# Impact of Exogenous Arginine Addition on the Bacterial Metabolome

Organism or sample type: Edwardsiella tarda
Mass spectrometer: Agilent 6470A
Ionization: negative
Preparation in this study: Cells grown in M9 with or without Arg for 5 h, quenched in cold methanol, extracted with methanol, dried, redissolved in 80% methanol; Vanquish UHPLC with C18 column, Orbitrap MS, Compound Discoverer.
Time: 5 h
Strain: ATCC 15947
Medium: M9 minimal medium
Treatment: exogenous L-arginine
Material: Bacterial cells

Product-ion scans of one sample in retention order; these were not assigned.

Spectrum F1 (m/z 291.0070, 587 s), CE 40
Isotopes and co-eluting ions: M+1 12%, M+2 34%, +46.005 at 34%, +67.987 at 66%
86.9848[36] / 112.9841[81] / 166.9919[46] / 186.9979[100] / 207.0031[32] / 250.9918[61]

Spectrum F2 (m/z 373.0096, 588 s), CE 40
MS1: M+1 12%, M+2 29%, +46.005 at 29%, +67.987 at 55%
120.1371[78] / 152.9821[74] / 163.0299[73] / 223.2153[78] / 228.9897[100] / 263.2921[86] / 314.3082[80] / 352.9805[100]

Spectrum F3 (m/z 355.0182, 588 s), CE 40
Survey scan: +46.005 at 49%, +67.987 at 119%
170.0677[8] / 190.9920[8] / 210.9992[9] / 217.7797[100] / 247.0002[8] / 314.9847[10]

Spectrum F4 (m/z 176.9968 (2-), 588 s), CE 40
52.2108[11] / 64.9421[10] / 92.9943[59] / 101.6083[11] / 113.0009[27] / 116.2181[10] / 128.9944[15] / 146.9600[16] / 148.9660[26] / 218.4940[100] / 233.0344[11] / 236.7769[11]

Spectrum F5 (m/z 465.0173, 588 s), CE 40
78.9578[15] / 140.0109[5] / 196.0370[8] / 267.2328[100] / 268.2362[30]

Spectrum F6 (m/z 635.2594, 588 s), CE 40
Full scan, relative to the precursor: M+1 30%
78.9577[100] / 152.9947[59] / 158.9768[26] / 200.8477[17] / 224.8404[21] / 224.8628[30] / 318.0002[20] / 486.5794[18] / 635.2581[25]

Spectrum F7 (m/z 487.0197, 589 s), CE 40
102.8674[11] / 218.8791[100] / 384.1799[12] / 386.9888[14] / 400.0397[10]

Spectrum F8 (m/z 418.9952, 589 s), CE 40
52.0348[16] / 63.0933[15] / 179.1428[15] / 219.8336[100] / 226.9903[19] / 343.3900[17] / 378.9965[15]

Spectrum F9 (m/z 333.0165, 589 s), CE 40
67.9498[12] / 112.9845[31] / 209.0877[11] / 218.1419[100] / 218.1685[39] / 291.1283[13] / 291.1649[14]

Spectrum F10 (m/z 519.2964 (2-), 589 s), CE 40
78.9579[24] / 138.2729[7] / 152.9948[37] / 166.9704[7] / 187.5455[6] / 220.4183[29] / 253.2171[10] / 267.2322[100] / 320.7905[8] / 454.0262[7] / 519.2999[26] / 691.7775[8] / 771.3585[12] / 813.4938[7] / 941.5845[8]

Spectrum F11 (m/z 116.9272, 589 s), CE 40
99.9246[19] / 100.9247[4] / 116.9277[100]

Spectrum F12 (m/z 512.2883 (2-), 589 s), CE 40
78.9576[12] / 102.9555[2] / 104.9521[2] / 152.9948[38] / 218.3129[17] / 253.2182[6] / 267.2329[100] / 268.2370[7] / 395.1044[2] / 512.2865[19] / 603.3415[3] / 757.3424[12]
